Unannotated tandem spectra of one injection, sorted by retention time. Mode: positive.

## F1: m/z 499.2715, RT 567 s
499.271,100.0; 497.389,65.6; 181.029,12.2; 153.032,9.5; 99.016,8.4; 109.037,5.8; 109.074,4.9; 182.033,4.7; 123.014,4.6; 121.076,3.9; 132.065,3.4; 215.167,3.4; 214.159,3.3; 291.142,3.3; 145.078,3.1; 85.074,3.1; 255.108,3.1; 157.082,3.0

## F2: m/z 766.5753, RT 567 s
184.054,100.0; 321.304,39.4; 707.499,37.3; 766.574,26.8; 708.505,21.2; 361.264,17.5; 322.307,13.0; 561.520,9.9; 146.960,8.7; 583.509,7.6; 625.516,6.7; 406.303,5.0; 764.561,5.0; 185.057,4.9; 705.471,4.9; 764.625,4.4; 709.506,4.2; 163.988,4.1

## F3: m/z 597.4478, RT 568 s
597.448,100.0; 595.430,43.0; 341.199,14.9; 594.419,14.4; 339.182,12.6; 343.212,6.8; 467.311,6.2; 342.205,5.1; 340.188,3.5; 147.095,3.2; 145.077,2.5; 579.434,2.3; 177.071,2.0; 323.188,1.9; 311.189,1.8; 93.042,1.8; 381.227,1.8; 95.055,1.8

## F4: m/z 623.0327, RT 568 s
623.032,100.0; 540.004,85.6; 477.985,32.0; 558.015,23.7; 393.964,19.1; 475.989,17.9; 455.983,15.5; 415.965,10.7; 413.971,10.6; 331.944,9.1; 541.008,7.2; 289.929,6.0; 621.445,5.9; 351.952,4.9; 395.958,4.5; 269.923,4.5; 457.982,4.2; 478.985,4.1

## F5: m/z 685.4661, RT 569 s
685.467,100.0; 682.598,22.8; 429.216,18.2; 683.485,15.7; 369.196,15.6; 401.221,13.2; 683.603,12.5; 285.209,11.6; 383.210,11.0; 175.091,10.1; 682.516,7.5; 519.358,6.9; 109.075,5.7; 625.437,5.1; 85.000,5.0; 682.457,5.0; 520.368,4.8; 622.483,4.8

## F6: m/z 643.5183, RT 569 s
518.490,100.0; 500.479,97.4; 641.440,75.7; 262.239,69.9; 501.482,34.6; 519.493,34.3; 502.492,32.0; 520.505,31.9; 280.251,31.6; 264.254,22.0; 640.446,18.2; 263.243,13.9; 355.214,10.3; 285.170,9.1; 354.204,8.1; 385.192,8.1; 379.237,7.7; 341.200,7.6

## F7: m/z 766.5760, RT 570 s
184.054,100.0; 707.504,30.4; 766.577,27.1; 321.305,23.3; 708.503,17.2; 146.959,16.1; 361.264,13.1; 322.309,8.5; 583.502,7.4; 597.448,7.3; 561.526,7.2; 375.245,6.8; 86.067,6.6; 625.516,5.9; 185.059,5.3; 705.479,5.3; 764.560,4.7

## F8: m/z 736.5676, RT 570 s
361.265,100.0; 184.053,41.2; 182.038,33.1; 362.270,22.3; 376.293,17.2; 203.162,13.9; 432.318,13.1; 734.497,12.8; 679.468,12.7; 733.496,10.4; 133.078,9.9; 119.060,9.5; 93.043,8.7; 377.294,8.6; 733.556,8.4; 105.044,7.7; 145.078,6.3; 307.288,6.1

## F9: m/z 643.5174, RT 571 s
500.480,100.0; 518.490,92.0; 262.239,65.7; 641.447,53.2; 501.482,38.3; 280.251,37.1; 520.504,32.0; 519.493,30.6; 502.494,28.5; 264.254,22.2; 355.215,17.4; 263.243,14.1; 640.447,13.0; 341.198,8.8; 521.506,8.0; 385.228,7.6; 354.205,6.5; 503.499,6.1

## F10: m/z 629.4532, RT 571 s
627.444,100.0; 325.203,73.1; 629.457,68.1; 341.199,51.1; 626.528,22.8; 326.207,22.2; 327.216,14.1; 107.058,14.0; 626.432,13.8; 342.202,11.5; 371.215,11.3; 627.527,11.0; 147.095,8.5; 159.096,7.0; 357.193,6.6; 267.197,6.1; 173.112,5.6; 149.111,5.3

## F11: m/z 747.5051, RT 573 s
747.505,100.0; 184.054,77.8; 497.305,16.0; 491.258,7.7; 744.591,4.8; 185.057,4.7; 498.308,4.0

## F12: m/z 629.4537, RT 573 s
325.204,100.0; 629.457,64.1; 627.446,55.2; 626.531,25.2; 341.199,24.8; 326.208,21.9; 327.218,14.2; 107.060,12.3; 626.442,11.3; 627.526,10.3; 145.079,7.9; 267.198,7.6; 159.096,7.0; 371.209,6.8; 109.075,6.5; 133.078,6.4; 173.110,5.6; 121.076,5.5

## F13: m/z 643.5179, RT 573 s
518.490,100.0; 500.479,92.9; 262.240,68.2; 520.505,66.6; 502.495,45.6; 641.446,41.7; 519.494,37.4; 264.255,36.8; 501.483,35.4; 280.251,32.3; 640.452,31.3; 503.497,20.3; 355.178,18.1; 337.169,16.8; 521.512,16.5; 339.184,13.2; 341.199,13.0; 263.242,12.4

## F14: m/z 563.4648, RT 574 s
313.262,100.0; 314.266,23.8; 307.215,20.5; 233.175,20.1; 215.163,18.2; 135.093,13.0; 149.109,11.8; 121.076,7.6; 159.095,6.3; 107.059,6.1; 173.112,5.9; 308.219,5.6; 545.455,5.4; 257.233,4.8; 123.092,4.6; 147.094,4.6

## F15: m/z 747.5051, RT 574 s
747.505,100.0; 184.054,45.6; 497.305,18.0; 491.258,8.9; 498.309,5.2; 744.590,3.0; 185.058,2.9; 313.264,2.6; 492.263,2.1; 745.594,2.1; 428.365,1.9

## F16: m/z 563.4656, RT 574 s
313.263,100.0; 233.174,21.1; 314.267,20.9; 307.215,20.0; 215.163,18.3; 149.110,14.5; 135.094,13.1; 95.058,6.7; 147.094,6.6; 121.075,6.2; 159.097,6.2; 109.074,5.9; 173.114,4.9; 257.236,4.9; 282.265,4.4; 133.077,4.2; 93.041,4.1; 216.168,4.1

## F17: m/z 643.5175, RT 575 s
500.479,100.0; 518.490,93.9; 520.505,91.0; 502.495,78.4; 262.240,68.5; 264.255,60.3; 280.251,48.3; 501.482,37.2; 519.494,36.1; 339.184,30.3; 641.466,29.1; 503.498,27.4; 521.509,22.8; 640.462,19.1; 580.438,13.2; 281.256,11.6; 263.242,10.9; 265.259,10.6

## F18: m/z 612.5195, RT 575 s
609.447,100.0; 612.520,85.9; 610.451,55.5; 609.503,24.4; 297.194,21.3; 610.505,16.2; 84.999,12.5; 355.182,10.8; 357.194,8.4; 353.199,7.3; 353.258,6.9; 325.203,5.8; 177.144,5.1; 298.198,5.1; 359.213,4.6; 121.077,4.4; 595.434,4.3

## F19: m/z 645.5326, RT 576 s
520.505,100.0; 502.494,94.0; 500.479,91.4; 518.490,87.7; 264.255,85.3; 262.239,68.0; 280.251,53.1; 501.483,38.6; 503.498,37.3; 521.510,34.1; 643.444,32.4; 519.492,24.0; 339.183,20.0; 265.257,13.9; 263.242,12.0; 281.255,10.1; 256.249,8.8; 522.514,7.8

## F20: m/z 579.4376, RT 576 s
325.203,100.0; 579.436,75.0; 577.422,22.4; 326.205,21.4; 107.059,19.3; 293.197,8.3; 173.113,8.1; 267.197,7.6; 145.079,6.5; 119.059,5.7; 133.077,5.6; 159.095,5.2; 135.093,5.0; 576.415,4.9; 211.131,4.8; 147.094,4.2; 131.062,4.1

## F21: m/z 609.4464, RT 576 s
609.448,100.0; 353.199,7.1; 607.431,6.9; 339.183,4.1; 297.193,3.9; 354.203,2.0; 355.179,1.9; 84.998,1.8; 353.165,1.6; 355.214,1.6; 357.194,1.4; 351.183,1.3; 353.257,1.3; 292.178,1.3; 177.143,1.2; 606.453,1.2; 323.189,1.1; 274.172,1.1

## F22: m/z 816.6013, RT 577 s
816.601,100.0; 759.532,52.1; 184.054,46.0; 814.621,45.5; 798.598,33.6; 760.539,21.9; 799.600,18.4; 104.080,17.0; 146.958,16.2; 635.537,15.5; 747.505,10.1; 132.078,9.5; 636.549,9.2; 813.642,6.8; 800.605,6.8; 813.548,6.6; 613.560,6.3; 499.334,5.7

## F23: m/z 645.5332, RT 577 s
502.495,100.0; 520.505,94.0; 264.255,80.8; 500.479,54.8; 518.489,51.7; 280.251,41.5; 262.239,39.2; 503.498,35.7; 643.438,35.5; 521.509,34.7; 501.483,21.5; 519.493,16.1; 265.258,15.9; 281.255,9.6; 522.514,8.4; 263.242,8.2; 642.469,6.4; 504.503,6.4

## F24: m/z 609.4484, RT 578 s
609.448,100.0; 607.425,6.6; 353.200,5.2; 297.194,4.8; 355.179,2.9; 84.998,2.7; 357.196,1.8; 354.206,1.5; 355.216,1.5; 148.063,1.3; 341.197,1.3; 177.144,1.2; 107.059,1.2; 310.215,1.1; 356.181,1.1; 323.189,1.1; 322.178,1.1; 292.182,1.0

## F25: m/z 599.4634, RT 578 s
599.464,100.0; 597.445,34.5; 596.438,10.5; 341.201,7.2; 343.216,5.0; 342.206,2.4; 581.451,1.8; 107.060,1.5; 311.190,1.4

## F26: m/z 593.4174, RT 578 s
593.416,100.0; 339.184,49.4; 337.168,11.6; 340.188,9.9; 591.403,7.7; 341.195,7.5; 591.432,7.2; 338.172,3.6; 167.051,3.0; 225.146,2.8; 145.080,2.5; 165.069,2.4; 590.452,2.3; 355.180,2.2; 149.073,2.2; 177.071,2.1

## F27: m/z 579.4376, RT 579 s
579.436,100.0; 325.203,53.4; 577.423,36.7; 293.196,16.7; 326.207,16.4; 107.058,12.7; 323.186,8.1; 576.428,7.8; 147.096,7.7; 121.077,6.0; 159.096,5.7; 119.061,5.5; 327.186,4.6; 171.099,4.3; 145.079,4.2; 267.195,4.0; 185.113,3.8; 95.058,3.6

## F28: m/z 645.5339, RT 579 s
520.506,100.0; 502.495,97.1; 264.255,84.2; 503.498,40.6; 280.251,40.4; 518.490,38.8; 500.480,38.4; 521.510,37.9; 262.239,29.6; 265.258,18.2; 501.481,13.5; 519.493,13.0; 643.440,9.8; 356.186,7.9; 522.514,7.9; 642.469,7.7; 256.250,7.3; 263.245,6.8

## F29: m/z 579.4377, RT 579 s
579.437,100.0; 325.203,79.3; 577.423,36.1; 326.208,15.7; 107.059,14.2; 323.187,14.0; 576.429,12.8; 293.197,9.1; 133.077,6.2; 145.078,6.2; 267.198,5.7; 159.094,4.8; 119.061,4.8; 173.111,4.8; 135.094,4.4; 157.080,4.3; 147.094,4.3; 187.127,3.9

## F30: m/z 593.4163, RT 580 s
593.417,100.0; 339.185,21.0; 337.169,12.1; 591.435,11.0; 341.201,6.2; 340.186,5.8; 177.072,4.1; 338.172,3.8; 163.055,3.4; 107.059,3.0; 159.096,2.8; 590.457,2.7; 310.298,2.7; 147.093,2.6; 145.081,2.4; 135.092,2.4; 161.111,2.2; 577.428,2.1

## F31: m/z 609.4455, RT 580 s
609.448,100.0; 355.179,36.1; 607.423,12.7; 356.182,6.1; 607.483,4.5; 84.999,4.4; 353.202,4.4; 309.208,3.9; 357.191,3.8; 323.186,3.6; 297.192,3.6; 606.464,3.5; 310.210,2.8; 195.156,2.7; 107.059,2.5; 159.096,2.5; 177.142,2.4; 163.056,2.4

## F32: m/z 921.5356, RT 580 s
625.221,100.0; 626.225,38.4; 643.231,37.6; 627.220,35.5; 644.236,18.2; 645.232,12.6; 628.222,10.1; 642.225,9.3; 921.537,8.9; 903.523,8.8; 905.532,5.8; 904.524,5.5; 593.196,5.0; 583.209,4.7; 565.200,4.3; 305.969,4.1

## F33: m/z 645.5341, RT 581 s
520.506,100.0; 502.495,97.6; 264.255,85.4; 503.498,41.5; 280.252,37.8; 521.509,35.5; 500.480,29.4; 356.187,27.0; 518.490,25.0; 262.240,21.5; 265.257,16.1; 519.494,10.5; 501.483,9.4; 281.252,7.4; 357.192,7.1; 522.512,7.1; 643.444,7.0; 643.485,6.4

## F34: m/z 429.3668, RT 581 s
165.070,100.0; 191.088,21.3; 163.091,18.1; 177.070,18.0; 205.105,16.8; 166.074,15.1; 429.366,14.5; 149.073,13.8; 219.121,8.6; 175.091,7.6; 137.073,5.5; 233.139,5.2; 187.093,4.3; 201.109,4.2

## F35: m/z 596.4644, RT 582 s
593.417,100.0; 594.422,54.0; 337.167,21.5; 341.199,16.9; 163.055,16.0; 339.186,13.5; 299.192,12.4; 343.214,11.3; 177.071,10.0; 281.177,7.7; 253.181,6.4; 338.167,6.2; 157.080,6.0; 133.077,5.8; 145.078,5.6; 579.438,5.2; 425.258,5.1; 147.093,4.7

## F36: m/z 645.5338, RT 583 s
520.506,100.0; 502.495,94.0; 264.255,76.3; 521.510,44.1; 503.498,36.0; 280.250,31.8; 356.187,24.4; 518.490,20.9; 500.479,18.1; 265.258,15.6; 262.240,13.1; 643.482,9.4; 501.482,7.8; 522.510,7.4; 519.496,7.2; 256.249,5.4; 281.254,5.4; 504.498,4.9

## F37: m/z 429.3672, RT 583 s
165.070,100.0; 191.088,17.3; 427.203,17.0; 427.297,15.7; 163.091,12.8; 205.106,12.5; 177.070,12.4; 166.074,11.9; 429.365,11.9; 367.181,9.6; 219.120,8.3; 175.093,7.3; 149.073,6.0; 206.108,5.9; 159.095,5.2; 192.089,4.9; 119.060,4.6; 203.089,4.5

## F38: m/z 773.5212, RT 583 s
184.054,100.0; 773.523,97.3; 497.306,15.2; 771.612,13.4; 355.060,8.0; 185.057,6.8; 517.272,6.3; 770.620,6.3; 299.051,5.5; 156.081,5.1; 771.517,4.6; 359.019,4.3

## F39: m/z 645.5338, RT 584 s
520.506,100.0; 502.495,95.3; 264.255,87.5; 503.497,40.2; 280.251,38.7; 521.509,36.8; 518.490,20.6; 500.479,19.6; 265.258,19.5; 262.240,12.7; 643.491,10.6; 281.255,8.3; 501.483,6.6; 627.522,6.3; 135.093,5.9; 504.501,5.8; 522.514,5.8; 519.493,5.7

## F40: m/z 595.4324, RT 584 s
595.432,100.0; 593.416,6.3; 339.183,4.4; 341.198,2.7; 551.405,2.3; 337.168,1.7; 579.431,1.4; 340.188,1.2; 592.675,1.0; 580.441,0.9; 325.203,0.9; 552.415,0.8; 283.156,0.8; 157.080,0.7; 565.423,0.6; 343.212,0.6; 173.113,0.5

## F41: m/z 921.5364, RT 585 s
625.221,100.0; 643.233,40.4; 626.224,39.8; 627.220,34.4; 645.229,18.3; 644.234,16.7; 628.221,13.3; 642.224,13.1; 903.522,10.9; 921.538,10.4; 905.525,7.9; 646.228,7.5; 593.190,6.6; 904.531,6.4

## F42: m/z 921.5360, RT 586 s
625.222,100.0; 626.225,45.8; 643.231,44.2; 627.220,32.5; 644.232,18.7; 645.229,15.9; 628.225,12.2; 921.533,10.6; 903.527,10.0; 904.525,7.9; 642.226,7.7; 593.196,6.6; 646.230,5.7; 905.522,5.7; 583.206,4.9; 305.967,4.1

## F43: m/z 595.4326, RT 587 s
595.433,100.0; 593.417,19.7; 339.184,15.9; 341.200,13.7; 551.440,10.6; 579.437,10.3; 337.168,7.6; 580.444,5.3; 325.204,5.2; 340.187,4.6; 552.438,4.4; 592.674,4.0; 343.216,3.7; 537.427,2.6; 121.078,2.5; 283.152,2.3; 593.677,2.3; 159.096,2.3

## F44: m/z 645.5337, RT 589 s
520.505,100.0; 502.495,98.7; 264.255,77.7; 503.498,40.1; 521.510,38.4; 280.250,35.2; 643.490,26.3; 265.257,17.0; 518.491,16.5; 500.480,15.9; 262.240,10.2; 522.510,9.1; 642.474,8.8; 281.253,7.4; 627.522,6.7; 501.483,6.0; 519.493,5.8; 121.076,5.6

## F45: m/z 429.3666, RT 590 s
165.070,100.0; 191.087,16.8; 177.071,15.8; 163.090,15.2; 205.104,12.5; 429.365,11.6; 219.122,8.9; 166.074,8.6; 149.074,6.8; 167.050,6.7; 175.092,5.2; 137.074,4.9; 179.087,4.3; 247.156,4.1

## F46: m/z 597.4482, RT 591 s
597.448,100.0; 595.433,27.8; 341.200,20.2; 579.437,5.5; 342.201,4.6; 339.183,4.6; 580.441,4.2; 325.204,3.1; 473.392,2.9; 343.215,2.8; 553.456,2.5; 289.167,2.2; 594.421,2.1; 411.246,1.8; 581.448,1.7; 565.425,1.6; 497.394,1.5; 429.328,1.4

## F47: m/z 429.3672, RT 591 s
165.070,100.0; 163.091,20.0; 177.071,19.0; 205.105,18.2; 191.088,16.1; 429.366,15.7; 149.073,12.3; 166.074,10.7; 219.122,8.8; 175.092,8.1; 167.050,5.9; 187.092,5.2; 233.139,5.0; 201.109,4.0

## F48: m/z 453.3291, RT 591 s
187.017,100.0; 188.021,15.4; 453.330,12.7; 205.029,5.2

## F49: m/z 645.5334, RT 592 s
502.495,100.0; 520.505,97.9; 264.255,91.8; 521.509,40.7; 503.498,37.9; 280.251,37.1; 265.258,21.2; 518.490,12.1; 500.479,10.7; 643.484,8.5; 262.240,8.4; 522.512,7.3; 281.253,7.2; 504.503,6.1; 627.518,5.8; 121.076,5.7; 135.094,4.6; 642.474,4.3

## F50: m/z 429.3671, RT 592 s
165.070,100.0; 177.070,18.7; 205.105,18.6; 163.091,17.5; 191.088,14.6; 166.073,13.9; 429.367,13.7; 149.074,13.3; 219.120,10.5; 233.139,6.1; 201.108,5.8; 175.092,5.5; 137.073,4.8; 427.203,4.7

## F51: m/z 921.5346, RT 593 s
625.221,100.0; 643.234,39.6; 626.224,38.7; 627.222,34.0; 644.237,18.9; 921.535,14.9; 645.230,14.5; 628.222,12.9; 903.526,9.4; 642.230,7.2; 904.527,6.7; 593.195,5.7; 905.526,4.5; 583.210,4.4

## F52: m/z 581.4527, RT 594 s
581.452,100.0; 325.204,89.7; 267.197,51.0; 284.225,23.7; 285.209,20.2; 211.131,18.6; 159.095,18.4; 107.059,16.8; 326.206,15.8; 579.435,15.4; 133.077,15.0; 145.078,14.3; 197.114,14.3; 173.113,13.8; 147.095,13.6; 326.235,12.9; 225.147,10.8; 185.113,10.7

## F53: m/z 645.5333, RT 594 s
520.505,100.0; 502.495,96.6; 264.255,74.0; 503.499,39.2; 521.509,37.3; 280.251,34.6; 265.258,18.3; 339.184,10.8; 581.451,10.1; 500.478,9.6; 518.495,9.4; 643.489,7.8; 504.502,7.5; 281.256,7.4; 522.510,7.1; 262.240,6.9; 325.202,6.2; 519.492,5.5

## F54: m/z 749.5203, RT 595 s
749.521,100.0; 497.305,16.2; 184.054,15.8; 581.453,14.4; 325.203,14.3; 493.273,7.5; 746.601,5.0; 582.452,4.9; 326.207,3.7; 498.307,3.6; 747.569,3.1; 107.059,1.9; 185.057,1.9; 361.265,1.5; 583.462,1.4; 313.264,1.4; 494.278,1.3; 689.503,1.2

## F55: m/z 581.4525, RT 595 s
581.452,100.0; 325.203,79.8; 267.196,46.7; 579.437,39.1; 326.207,22.0; 159.095,20.3; 284.225,17.8; 107.059,17.4; 173.112,16.4; 133.077,16.1; 211.131,14.3; 171.096,14.2; 285.209,14.2; 197.114,12.4; 183.098,11.9; 157.080,11.2; 225.148,11.2; 145.079,11.0

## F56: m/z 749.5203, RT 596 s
749.520,100.0; 497.305,14.1; 493.274,6.8; 184.054,5.4; 498.309,4.1; 581.455,2.5; 325.203,2.1; 746.589,2.0; 494.276,1.8; 313.263,1.5; 747.558,1.1; 747.596,1.0; 185.057,0.9; 239.222,0.9; 314.268,0.8; 475.320,0.8; 499.313,0.8; 582.455,0.7

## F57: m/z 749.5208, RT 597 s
749.521,100.0; 497.306,16.9; 493.274,7.3; 498.309,4.0; 313.263,2.0; 494.278,2.0; 184.054,1.7; 499.314,1.0; 475.323,0.8

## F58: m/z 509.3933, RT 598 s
509.394,100.0; 256.249,2.0; 356.384,1.5; 84.999,1.3; 507.316,1.1; 95.058,1.1; 283.245,0.9; 223.076,0.9; 507.372,0.9; 111.019,0.8; 453.380,0.8; 264.253,0.8; 339.186,0.8; 107.059,0.7; 163.052,0.7; 507.485,0.7; 121.075,0.6; 124.058,0.6

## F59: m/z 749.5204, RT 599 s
749.520,100.0; 497.305,18.7; 493.274,8.5; 184.054,5.9; 498.309,4.5; 313.264,2.5; 494.277,1.6; 746.560,1.4; 239.221,1.3; 475.323,1.2; 747.543,1.0; 185.057,1.0; 361.266,1.0; 314.266,1.0; 499.308,0.8

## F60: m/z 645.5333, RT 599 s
520.506,100.0; 502.495,93.1; 264.255,79.9; 642.479,57.6; 503.498,36.9; 521.508,36.9; 280.251,32.4; 643.482,25.1; 265.257,17.3; 518.488,10.4; 582.458,9.3; 500.478,7.2; 504.502,6.7; 339.183,6.6; 281.255,5.8; 121.076,5.6; 262.239,5.5; 583.463,5.1

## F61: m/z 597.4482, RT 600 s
597.448,100.0; 595.435,31.4; 341.199,25.0; 579.437,8.1; 342.203,6.7; 310.215,5.0; 308.200,4.2; 580.442,3.8; 323.187,3.2; 473.392,3.0; 343.213,2.9; 339.184,2.2; 553.456,2.0; 594.459,1.4

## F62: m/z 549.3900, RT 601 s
549.389,100.0; 262.203,3.3; 547.435,1.9; 263.208,1.2; 321.171,1.1; 121.076,0.8; 546.521,0.7; 296.320,0.7; 149.076,0.7; 547.383,0.7; 547.348,0.7; 137.110,0.7; 297.171,0.7; 95.057,0.7; 119.059,0.6; 159.099,0.5; 239.222,0.5; 546.424,0.5

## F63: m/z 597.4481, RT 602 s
595.433,100.0; 597.446,47.5; 341.199,14.1; 310.216,6.3; 342.204,4.8; 308.198,4.3; 579.436,4.1

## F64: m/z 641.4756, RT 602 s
641.476,100.0; 639.460,43.4; 520.507,29.3; 502.496,25.9; 264.255,21.3; 385.228,15.8; 280.252,9.9; 638.538,9.7; 383.210,8.8; 581.449,7.7; 639.532,6.7; 582.456,5.5; 500.479,4.9; 518.488,4.8; 521.510,4.0; 325.204,3.9; 503.500,3.7; 579.437,3.7

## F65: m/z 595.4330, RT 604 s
595.433,100.0; 592.405,1.8; 341.199,1.3; 593.421,1.3; 339.185,1.2

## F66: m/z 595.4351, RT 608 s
595.437,100.0; 593.418,9.0; 339.183,6.7; 310.214,3.8; 341.199,2.8; 592.674,2.3; 309.206,2.1; 343.215,2.0; 340.190,1.5; 592.486,1.4; 308.202,1.3; 593.683,1.3; 337.174,1.2; 311.221,1.0; 592.416,0.9; 159.097,0.8; 338.174,0.7; 577.430,0.7

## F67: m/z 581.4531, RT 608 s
325.203,100.0; 581.453,57.3; 579.439,28.3; 578.445,23.5; 326.207,22.9; 107.059,18.3; 159.095,6.1; 267.198,5.7; 145.078,5.5; 133.077,4.8; 211.132,4.6; 173.112,4.4; 121.076,4.2

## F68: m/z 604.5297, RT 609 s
601.426,100.0; 267.197,94.6; 601.476,82.1; 285.208,79.7; 159.096,74.8; 602.428,67.3; 147.094,63.1; 602.480,44.2; 119.060,39.0; 171.098,37.6; 197.112,36.9; 161.111,36.2; 227.163,35.8; 173.112,35.7; 211.131,35.4; 133.078,35.0; 145.078,34.8; 185.113,30.7

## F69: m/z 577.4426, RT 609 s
577.443,100.0; 325.204,44.4; 575.406,12.5; 295.176,9.1; 107.059,6.6; 159.094,3.9; 165.069,3.0; 323.188,2.8; 285.208,2.5; 121.075,2.5; 133.076,2.3; 296.177,2.3; 145.079,2.3; 326.209,2.3; 267.197,2.1; 535.395,2.0; 173.111,1.9; 147.093,1.8

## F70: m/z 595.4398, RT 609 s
595.441,100.0; 593.421,8.6; 309.208,5.8; 310.217,5.0; 343.214,4.9; 341.200,4.3; 339.184,3.9; 340.188,2.6; 592.675,2.5; 308.199,1.9; 342.199,1.5; 119.060,1.4; 593.670,1.3; 337.204,1.3; 592.473,1.3; 161.073,1.2; 105.044,1.2; 592.436,1.1

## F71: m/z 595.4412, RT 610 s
595.440,100.0; 593.452,14.1; 341.199,9.1; 339.184,5.8; 309.208,4.8; 310.212,3.6; 592.677,3.6; 308.198,3.2; 337.208,3.1; 343.214,2.6; 592.472,2.6; 325.201,2.5; 592.415,2.4; 161.111,1.9; 121.075,1.8; 340.184,1.7; 342.229,1.7; 283.153,1.6

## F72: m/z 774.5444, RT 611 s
774.544,100.0; 731.501,98.6; 163.987,56.2; 732.503,46.4; 633.524,42.6; 120.941,34.4; 184.055,31.8; 771.547,31.2; 307.287,22.0; 772.548,21.5; 463.218,19.7; 634.528,18.6; 771.624,13.5; 772.626,12.7; 733.511,12.0; 611.542,11.7; 276.255,11.7; 308.289,8.3

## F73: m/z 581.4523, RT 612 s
579.437,100.0; 581.452,64.4; 325.203,24.3; 267.197,7.6; 326.207,5.0; 159.095,4.7; 323.188,4.3; 107.059,4.2; 211.131,4.0

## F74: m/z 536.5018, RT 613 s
262.239,100.0; 263.243,22.0; 280.251,17.7; 250.238,8.1; 281.255,4.1

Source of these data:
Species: Sarcophyton glaucum
Mass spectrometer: maXis
Study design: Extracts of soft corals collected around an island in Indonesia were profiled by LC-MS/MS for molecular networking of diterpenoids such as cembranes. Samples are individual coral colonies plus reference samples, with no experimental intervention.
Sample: method: C18 reverse phase, ESI positive, maXis; extract: dichloromethane-methanol (1:1); setting: marine, 5-30 m depth; material: soft coral, dried
Data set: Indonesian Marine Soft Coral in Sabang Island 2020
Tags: Diterpenoid, Cembrane, Sabang Island
